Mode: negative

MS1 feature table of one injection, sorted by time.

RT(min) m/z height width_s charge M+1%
18.08 296.858 9.2e0 3 - -
18.09 541.720 6.6e1 4 - -
18.09 291.808 1.7e1 4 - -
18.09 342.805 1.5e1 4 - -
18.10 103.922 3.0e1 8 - -
18.10 219.880 1.8e1 5 - -
18.10 294.834 1.6e1 4 - -
18.10 289.797 1.2e1 3 - -
18.11 457.773 1.8e1 3 - -
18.11 732.614 1.5e1 5 - -
18.11 172.878 1.4e1 6 - -
18.11 346.786 1.3e1 5 - -
18.11 175.873 1.6e1 6 - -
18.11 180.908 1.3e1 4 - -
18.12 529.709 1.7e1 2 - -
18.13 379.795 3.4e1 5 - -
18.13 521.729 2.2e1 6 - -
18.13 150.919 1.6e1 6 - -
18.13 636.649 1.1e1 4 - -
18.14 391.747 2.0e1 3 - -
18.14 305.865 1.6e1 2 - -
18.14 670.632 1.6e1 4 - -
18.14 423.787 1.4e1 4 - -
18.14 710.613 1.0e1 5 - -
18.14 447.724 9.1e0 5 - -
18.15 716.638 3.9e1 5 - -
18.15 424.798 3.9e1 5 - -
18.16 336.868 3.4e1 3 - -
18.16 716.656 3.0e1 6 - -
18.16 738.571 1.5e1 4 - -
18.16 358.805 1.5e1 3 - -
18.16 685.634 2.0e1 4 - -
18.16 363.799 1.7e1 4 - -
18.16 274.863 1.3e1 5 - -
18.16 771.556 9.6e0 2 - -
18.17 322.847 8.1e0 5 - -
18.17 105.940 7.1e0 6 - -
18.17 848.524 7.1e0 3 - -
18.18 556.713 1.4e1 5 - -
18.19 380.799 1.4e1 5 - -
18.19 655.644 1.3e1 3 - -
18.19 683.621 1.1e1 4 - -
18.20 218.871 5.0e1 12 - -
18.20 152.900 3.1e1 9 - -
18.20 164.898 7.1e0 8 - -
18.21 626.648 1.0e1 5 - -
18.21 571.717 9.5e0 6 - -
18.21 118.946 8.1e0 5 - -
18.22 576.666 1.4e1 5 - -
18.22 376.789 1.1e1 4 - -
18.22 496.723 2.8e1 7 - -
18.22 656.660 1.5e1 5 - -
18.23 183.024 1.6e1 5 - -
18.24 180.899 1.0e1 4 - -
18.24 346.796 9.2e0 4 - -
18.24 660.656 7.2e0 3 - -
18.25 424.787 2.1e1 5 - -
18.25 697.644 7.1e0 5 - -
18.26 137.011 5.0e1 9 - -
18.26 190.879 1.5e1 4 - -
18.26 290.807 1.3e1 3 - -
18.26 718.625 9.1e0 3 - -
18.26 717.621 9.1e0 3 - -
18.27 152.897 2.9e1 6 - -
18.27 116.928 1.5e1 8 - -
18.27 338.865 8.1e0 6 - -
18.27 145.935 2.6e1 10 - -
18.27 541.713 1.7e1 8 - -
18.27 467.767 1.6e1 6 - -
18.27 100.937 1.1e1 5 - -
18.28 103.923 2.5e1 4 - -
18.28 525.709 2.3e1 3 - -
18.28 105.939 1.2e1 7 - -
18.28 318.799 7.1e0 8 - -
18.29 171.885 9.3e0 5 - -
18.29 655.687 7.1e0 5 - -
18.30 436.751 1.2e1 5 - -
18.30 118.997 7.7e0 6 - -
18.31 480.721 1.1e1 2 - -
18.32 230.874 1.3e1 3 - -
18.32 568.711 1.2e1 5 - -
18.33 100.933 9.3e0 8 - -
18.33 144.949 9.1e0 4 - -
18.34 262.860 3.9e1 5 - -
18.34 215.868 1.2e1 7 - -
18.35 469.788 2.0e1 3 - -
18.36 173.874 4.4e1 26 - -
18.36 150.917 1.3e1 4 - -
18.36 146.894 1.2e1 3 - -
18.36 164.898 9.1e0 4 - -
18.36 599.698 9.1e0 7 - -
18.37 673.656 7.1e0 3 - -
18.38 352.850 2.3e1 6 - -
18.38 336.862 1.8e1 9 - -
18.38 303.864 7.1e0 2 - -
18.38 183.017 1.8e1 16 - -
18.38 115.923 6.8e0 5 - -
18.39 174.878 2.4e1 4 - -
18.39 570.717 2.4e1 5 - -
18.39 250.849 1.0e1 4 - -
18.40 262.865 3.2e1 4 - -
18.40 105.937 1.1e1 5 - -
18.40 582.732 8.1e0 2 - -
18.41 453.796 2.4e1 5 - -
18.41 100.955 8.1e0 5 - -
18.41 493.717 7.1e0 4 - -
18.42 263.865 5.1e1 5 - -
18.42 307.864 3.3e1 4 - -
18.42 159.898 1.5e1 5 - -
18.43 130.889 9.1e0 5 - -
18.43 422.790 8.1e0 3 - -
18.43 118.997 6.7e0 4 - -
18.46 218.872 2.5e1 6 - -
18.46 145.934 2.1e1 3 - -
18.46 206.975 1.5e1 4 - -
18.47 570.706 2.0e1 3 - -
18.47 716.660 7.1e0 5 - -
18.48 162.899 1.7e1 6 - -
18.48 290.809 9.1e0 4 - -
18.49 352.859 1.7e1 7 - -
18.49 174.886 2.1e1 5 - -
18.49 162.984 1.5e1 18 - -
18.49 161.898 1.1e1 3 - -
18.49 103.950 7.1e0 3 - -
18.50 541.689 1.0e1 5 - -
18.51 160.898 1.7e1 2 - -
18.52 152.903 1.7e1 7 - -
18.52 570.700 1.4e1 3 - -
18.53 159.899 1.2e1 6 - -
18.54 307.857 3.1e1 5 - -
18.54 229.028 7.1e0 4 - -
18.55 512.768 7.1e0 4 - -
18.56 190.929 4.2e1 7 - -
18.56 103.921 1.7e1 8 - -
18.56 453.791 1.5e1 6 - -
18.56 100.958 7.1e0 8 - -
18.57 162.897 2.2e1 11 - -
18.57 206.975 1.9e1 5 - -
18.57 152.900 1.8e1 10 - -
18.57 105.936 9.3e0 5 - -
18.59 100.933 9.1e0 6 - -
18.60 103.924 1.7e1 7 - -
18.60 156.896 1.2e1 8 - -
18.60 101.943 9.1e0 4 - -
18.60 217.865 2.9e1 3 - -
18.61 116.930 1.5e1 17 - -
18.62 174.880 2.0e1 7 - -
18.64 152.896 1.2e1 5 - -
18.64 171.879 7.9e0 5 - -
18.64 146.891 7.3e0 2 - -
18.66 262.861 2.0e1 17 - -
18.68 190.932 3.6e1 12 - -
18.68 615.717 1.0e1 2 - -
18.68 270.868 8.0e0 3 - -
18.70 145.934 1.3e1 8 - -
18.70 117.933 7.1e0 6 - -
18.71 159.894 1.3e1 3 - -
18.74 152.900 1.3e1 5 - -
18.75 217.867 2.3e1 4 - -
18.76 129.887 1.0e1 5 - -
18.76 176.848 7.1e0 5 - -
18.77 352.859 1.3e1 5 - -
18.77 186.879 7.9e0 5 - -
18.78 307.860 1.7e1 4 - -
18.79 162.898 1.5e1 3 - -
18.80 156.899 1.3e1 7 - -
18.80 352.851 9.1e0 4 - -
18.81 178.984 1.1e1 8 - -
18.81 420.783 8.1e0 3 - -
18.82 172.864 7.1e0 4 - -
18.82 206.980 2.0e1 4 - -
18.82 160.897 1.6e1 6 - -
18.82 116.932 1.6e1 22 - -
18.82 129.884 6.4e0 6 - -
18.83 146.897 8.1e0 4 - -
18.84 162.893 1.4e1 5 - -
18.84 150.915 9.6e0 7 - -
18.85 174.881 1.8e1 6 - -
18.86 146.941 3.3e1 8 - -
18.87 160.894 1.4e1 15 - -
18.87 186.881 8.7e0 3 - -
18.87 101.944 6.6e0 6 - -
18.88 134.990 1.4e1 9 - -
18.91 118.997 1.4e1 4 - -
18.91 145.935 1.0e1 9 - -
18.92 190.932 2.3e1 19 - -
18.93 206.980 2.4e1 6 - -
18.93 379.788 9.1e0 5 - -
18.93 156.903 1.0e1 5 - -
18.95 262.865 1.6e1 5 - -
18.97 180.902 8.7e0 4 - -
18.98 162.897 1.8e1 10 - -
18.99 136.914 8.1e0 5 - -
19.00 164.895 8.1e0 4 - -
19.00 100.936 7.6e0 5 - -
19.02 263.870 2.3e1 6 - -
19.02 210.955 8.1e0 7 - -
19.03 145.931 1.2e1 7 - -
19.03 103.924 1.0e1 5 - -
19.03 162.894 1.0e1 3 - -
19.03 129.890 7.1e0 6 - -
19.05 183.017 1.5e1 3 - -
19.07 152.905 1.1e1 4 - -
19.07 164.902 8.7e0 4 - -
19.08 118.996 1.2e1 3 - -
19.09 146.894 8.1e0 5 - -
19.11 217.864 1.9e1 11 - -
19.11 262.863 1.7e1 6 - -
19.11 469.779 1.1e1 5 - -
19.12 159.894 1.1e1 4 - -
19.13 174.883 1.6e1 6 - -
19.14 156.897 1.0e1 4 - -
19.15 116.931 1.9e1 4 - -
19.15 178.984 1.3e1 7 - -
19.16 164.901 7.2e0 3 - -
19.17 102.951 4.7e1 15 - -
19.18 162.895 1.7e1 15 - -
19.19 218.876 2.1e1 3 - -
19.20 178.977 1.5e1 3 - -
19.20 118.998 1.2e1 9 - -
19.20 134.993 1.5e1 8 - -
19.20 118.994 8.1e0 5 - -
19.21 263.871 1.2e1 5 - -
19.22 159.895 1.2e1 4 - -
19.26 206.975 2.0e1 5 - -
19.26 116.934 1.9e1 7 - -
19.27 162.989 1.6e1 4 - -
19.30 164.905 8.1e0 4 - -
19.31 134.990 1.6e1 11 - -
19.34 118.998 1.2e1 6 - -
19.34 160.901 1.1e1 2 - -
19.38 190.932 2.5e1 10 - -
19.42 156.900 1.1e1 7 - -
19.42 160.896 1.1e1 5 - -
19.42 174.881 1.2e1 10 - -
